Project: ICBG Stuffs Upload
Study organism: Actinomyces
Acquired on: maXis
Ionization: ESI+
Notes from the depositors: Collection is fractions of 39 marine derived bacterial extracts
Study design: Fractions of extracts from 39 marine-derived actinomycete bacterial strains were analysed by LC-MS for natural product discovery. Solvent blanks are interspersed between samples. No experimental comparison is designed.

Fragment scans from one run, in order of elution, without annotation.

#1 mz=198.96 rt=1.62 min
53.07, 25
69.29, 34
122.95, 29
131.98, 25
134.94, 30
135.95, 34
139.46, 25
139.98, 25
156.97, 47
156.97, 100
158.97, 26
170.97, 27
174.98, 40
176.98, 31

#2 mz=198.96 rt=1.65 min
58.29, 46
109.65, 44
116.93, 40
120.95, 42
122.95, 62
138.95, 51
140.96, 72
156.97, 56
157.96, 100
157.99, 43
158.97, 62
174.97, 84
176.97, 43
192.98, 43

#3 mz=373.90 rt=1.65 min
64.35, 48
186.40, 51
234.42, 52
245.88, 47
282.87, 56
283.34, 50
309.35, 54
318.87, 100
320.85, 40
320.88, 50
336.87, 45
354.88, 98
354.90, 59
356.89, 42

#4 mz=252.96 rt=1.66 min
105.00, 20
129.05, 19
180.92, 28
182.98, 19
195.91, 20
198.93, 100
200.92, 28
208.92, 29
216.94, 61
218.93, 29
234.95, 100
236.96, 20
239.94, 19
252.95, 30

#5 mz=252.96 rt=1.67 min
48.67, 7
156.98, 12
180.92, 13
186.93, 12
198.44, 8
198.93, 69
199.93, 13
200.93, 14
201.93, 12
208.92, 18
216.94, 46
234.95, 100
235.95, 23
252.96, 10

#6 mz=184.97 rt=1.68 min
70.10, 32
87.24, 31
97.96, 68
107.96, 32
115.97, 94
120.96, 35
124.97, 100
125.47, 35
133.98, 69
134.47, 56
138.96, 35
142.98, 47
163.96, 37
174.98, 48

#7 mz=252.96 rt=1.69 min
127.94, 14
132.95, 13
147.97, 15
150.92, 13
180.92, 33
198.93, 48
200.93, 15
208.43, 13
216.94, 70
234.95, 100
235.96, 20
236.86, 18
236.95, 14
252.95, 20

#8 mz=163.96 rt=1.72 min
87.54, 42
88.95, 38
106.96, 83
107.47, 38
112.12, 42
115.97, 43
116.94, 41
124.98, 55
133.98, 80
134.09, 50
134.94, 100
138.95, 43
142.98, 93
156.96, 43

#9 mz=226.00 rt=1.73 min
104.96, 64
105.83, 52
120.96, 100
128.95, 49
130.95, 48
148.92, 53
155.28, 52
155.92, 51
156.97, 95
171.03, 55
172.91, 76
184.97, 90
203.44, 56
210.95, 64

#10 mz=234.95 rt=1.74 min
104.96, 35
138.96, 29
167.91, 31
178.93, 30
180.92, 49
181.91, 37
184.96, 33
198.93, 100
200.93, 30
201.44, 28
210.93, 43
215.43, 30
216.94, 65
234.95, 87

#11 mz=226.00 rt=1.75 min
58.34, 53
120.95, 73
133.97, 47
138.97, 100
154.99, 59
156.98, 99
162.04, 52
166.96, 52
174.99, 67
182.00, 54
184.97, 48
194.91, 47
203.93, 45
218.24, 51

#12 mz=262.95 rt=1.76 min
133.98, 68
147.92, 72
158.59, 54
158.93, 54
180.92, 60
199.96, 57
216.96, 61
220.95, 56
222.94, 69
230.92, 73
234.95, 100
236.95, 57
244.93, 87
252.96, 58

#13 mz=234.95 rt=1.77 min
138.96, 24
142.98, 21
143.98, 17
144.54, 17
168.92, 25
176.98, 20
178.94, 15
180.92, 20
186.94, 23
198.93, 50
208.93, 20
209.93, 16
216.94, 41
234.95, 100

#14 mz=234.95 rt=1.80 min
50.31, 43
95.26, 45
118.40, 45
166.96, 36
168.90, 39
175.95, 48
180.92, 63
198.93, 100
203.99, 44
209.95, 46
211.86, 39
218.94, 57
223.93, 53
234.95, 73

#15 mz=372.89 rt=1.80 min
134.94, 43
180.95, 73
299.83, 39
306.90, 41
318.87, 37
318.90, 45
320.86, 81
336.88, 42
337.88, 41
338.85, 40
338.89, 42
352.87, 36
352.89, 42
354.87, 100

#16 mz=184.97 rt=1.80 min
88.95, 21
97.96, 25
106.96, 21
115.97, 31
124.97, 32
133.98, 100
134.03, 22
134.94, 22
136.95, 38
139.34, 19
142.98, 24
145.96, 20
155.46, 22
156.97, 29

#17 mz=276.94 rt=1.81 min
74.76, 36
109.10, 34
127.71, 37
134.94, 59
144.95, 39
160.93, 42
162.93, 33
166.13, 42
196.91, 39
198.89, 39
198.93, 100
216.94, 46
230.93, 51
234.95, 84

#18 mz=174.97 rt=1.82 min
74.22, 25
88.95, 24
97.95, 23
104.05, 25
122.96, 32
124.97, 37
131.25, 24
136.98, 24
138.95, 48
140.95, 33
150.95, 24
156.96, 100
158.96, 25
174.98, 54

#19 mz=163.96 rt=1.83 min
59.58, 33
69.06, 37
97.95, 33
104.95, 40
115.96, 36
121.05, 36
124.98, 100
125.97, 29
127.94, 32
128.44, 44
128.96, 38
133.98, 32
137.41, 35
156.98, 32

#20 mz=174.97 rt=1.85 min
84.81, 26
98.46, 27
106.96, 29
108.66, 31
109.46, 25
127.64, 26
133.98, 28
134.49, 24
134.94, 24
138.95, 38
143.48, 27
156.96, 66
163.96, 24
174.97, 100

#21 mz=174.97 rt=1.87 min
98.99, 24
115.98, 25
138.95, 42
138.97, 26
139.95, 27
140.17, 35
140.96, 30
142.98, 28
156.97, 83
157.00, 32
157.96, 28
160.94, 24
163.96, 33
174.97, 100

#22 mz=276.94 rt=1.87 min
131.00, 47
144.93, 51
152.95, 74
167.91, 52
198.93, 88
201.23, 53
206.93, 48
212.92, 76
216.94, 100
234.95, 84
252.95, 80
254.91, 54
262.43, 54
268.42, 59

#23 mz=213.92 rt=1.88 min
97.95, 30
115.97, 33
116.93, 31
124.97, 33
133.92, 32
133.98, 54
138.96, 100
142.99, 47
143.48, 25
143.99, 40
152.95, 38
154.96, 32
173.93, 40
198.01, 27

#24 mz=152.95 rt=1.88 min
54.50, 15
72.15, 45
80.92, 29
116.93, 100
134.94, 49
152.97, 40

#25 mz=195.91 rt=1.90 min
63.33, 28
72.49, 26
85.83, 28
97.24, 29
116.94, 26
120.95, 57
124.61, 25
134.94, 40
138.95, 53
155.45, 30
156.96, 100
162.94, 36
174.98, 52
175.01, 31

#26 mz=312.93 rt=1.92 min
73.24, 33
173.56, 27
226.89, 26
227.89, 33
250.92, 27
258.89, 49
272.89, 31
276.91, 55
290.91, 27
294.92, 100
296.92, 46
299.91, 34
312.93, 34
312.96, 28

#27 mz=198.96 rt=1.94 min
87.14, 32
115.97, 31
116.00, 34
120.95, 100
122.97, 32
127.57, 34
134.94, 34
138.97, 32
140.96, 57
156.96, 76
158.97, 50
170.97, 33
174.98, 81
176.97, 33

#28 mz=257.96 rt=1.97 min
49.70, 57
124.98, 59
129.43, 58
198.00, 51
198.92, 53
199.93, 90
212.93, 67
214.91, 53
218.94, 82
234.94, 97
235.97, 70
236.94, 56
244.89, 51
252.94, 100

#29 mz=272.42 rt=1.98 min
74.91, 41
156.97, 40
187.93, 37
198.94, 48
216.94, 59
221.93, 36
230.41, 39
234.95, 100
239.94, 40
242.91, 39
251.91, 44
253.95, 40
260.91, 40
272.27, 40

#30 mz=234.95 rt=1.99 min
75.38, 19
125.94, 20
138.97, 34
139.97, 20
151.92, 20
168.93, 33
181.92, 20
198.93, 45
204.93, 17
208.93, 20
214.94, 20
216.94, 34
232.97, 31
234.95, 100
